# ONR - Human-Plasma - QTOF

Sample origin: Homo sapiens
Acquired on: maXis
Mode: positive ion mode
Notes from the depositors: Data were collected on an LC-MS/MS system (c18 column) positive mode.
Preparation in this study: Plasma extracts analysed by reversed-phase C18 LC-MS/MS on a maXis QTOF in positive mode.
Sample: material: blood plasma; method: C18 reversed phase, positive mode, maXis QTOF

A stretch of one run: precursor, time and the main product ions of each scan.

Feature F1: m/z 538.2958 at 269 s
89.059 27
111.042 20
135.004 15
214.144 14
538.296 999

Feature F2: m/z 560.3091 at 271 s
89.059 22
387.218 17
557.314 23
557.803 19
560.308 999

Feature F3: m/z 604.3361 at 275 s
89.058 28
133.085 37
604.337 999

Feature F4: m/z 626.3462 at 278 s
478.985 38
540.009 26
541.012 104
542.011 35
559.025 30
622.032 52
623.031 999
624.036 320
626.348 183

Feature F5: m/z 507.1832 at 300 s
113.964 236
136.921 294
154.932 263
158.903 138
172.943 173
176.915 176
195.960 138
213.969 312
343.134 345
363.190 116
407.121 299
425.130 336
443.139 999
444.145 225

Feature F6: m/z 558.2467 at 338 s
142.938 999
144.936 42
160.948 32
259.129 24
438.296 555
439.301 126
440.308 36
460.279 220
461.283 56
478.291 57
556.312 37
558.246 75

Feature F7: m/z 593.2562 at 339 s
229.965 51
246.185 67
247.977 63
454.264 458
455.287 83
472.274 999
473.276 235
490.286 220
491.287 50
552.232 438
553.230 161
570.240 233
571.243 120
591.359 67

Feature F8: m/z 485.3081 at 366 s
483.286 107
485.308 999

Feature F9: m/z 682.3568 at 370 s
485.309 64
506.323 999
507.326 172
508.326 85
682.357 463

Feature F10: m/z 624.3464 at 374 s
255.211 219
256.214 45
273.221 47
393.969 31
449.253 30
455.986 25
475.994 29
477.989 52
540.006 125
558.016 44
622.029 999

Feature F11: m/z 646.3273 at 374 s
179.069 22
199.020 23
451.281 167
452.285 31
469.292 999
470.295 294
471.300 48
511.301 38
512.309 31
644.009 33
646.328 110

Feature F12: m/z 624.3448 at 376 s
393.971 22
455.987 21
475.994 26
477.991 41
540.006 117
558.017 35
622.029 999

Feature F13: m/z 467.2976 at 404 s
351.181 34
465.285 114
467.297 999

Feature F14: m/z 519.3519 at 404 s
485.309 78
519.349 999

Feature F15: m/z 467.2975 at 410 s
465.231 29
465.282 169
467.297 999

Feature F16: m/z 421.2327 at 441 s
141.087 59
146.982 754
203.047 126
221.053 424
222.053 49
321.142 610
322.146 98
341.201 56
419.184 993
421.232 999

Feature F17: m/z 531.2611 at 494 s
361.235 37
362.234 12
375.171 7
529.344 14
531.261 999

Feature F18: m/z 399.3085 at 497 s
95.085 25
283.259 29
311.293 999
312.297 255
313.299 36
379.303 24
399.308 919

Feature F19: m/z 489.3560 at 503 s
80.948 85
82.946 51
161.016 48
163.034 43
164.929 45
216.923 56
217.080 50
319.111 85
371.255 47
375.170 82
451.307 76
473.364 102
487.342 117
489.355 999

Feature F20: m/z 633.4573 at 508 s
339.251 98
353.267 46
519.256 158
567.271 76
631.406 48
633.460 999

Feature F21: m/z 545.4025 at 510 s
509.322 19
543.405 29
545.401 999

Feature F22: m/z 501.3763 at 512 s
95.087 40
121.100 20
128.950 20
157.101 20
305.166 30
498.287 41
499.284 29
499.334 28
499.384 20
501.376 999

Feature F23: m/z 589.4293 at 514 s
343.219 20
345.244 19
587.548 115
589.429 999

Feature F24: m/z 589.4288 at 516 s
211.093 59
233.113 54
277.216 57
287.196 51
325.217 53
575.518 65
587.422 63
587.548 999
589.429 553

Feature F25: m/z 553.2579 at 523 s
298.349 39
361.238 40
419.187 35
521.326 22
550.629 999
551.387 36
551.630 413
553.255 762

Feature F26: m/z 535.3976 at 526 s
95.089 45
283.196 56
339.251 999
340.256 175
533.318 63
533.381 119
535.403 167

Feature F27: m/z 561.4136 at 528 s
175.036 38
282.279 133
310.311 93
337.234 118
339.250 42
543.404 45
559.397 199
559.521 37
561.414 999

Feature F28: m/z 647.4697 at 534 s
137.057 69
140.069 85
197.080 66
237.112 57
301.212 79
331.175 45
513.283 56
645.356 45
645.423 81
645.467 74
647.468 999

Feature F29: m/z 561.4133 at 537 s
123.040 10
209.079 10
281.171 29
282.174 11
282.279 28
301.211 17
302.209 16
337.234 40
543.402 22
544.416 11
559.355 19
559.414 238
559.514 16
561.413 999

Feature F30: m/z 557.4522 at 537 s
101.071 103
140.069 122
181.084 178
183.063 107
267.118 146
279.156 102
301.210 999
302.214 127
337.236 178
513.353 377
515.366 114
543.401 152
555.296 125
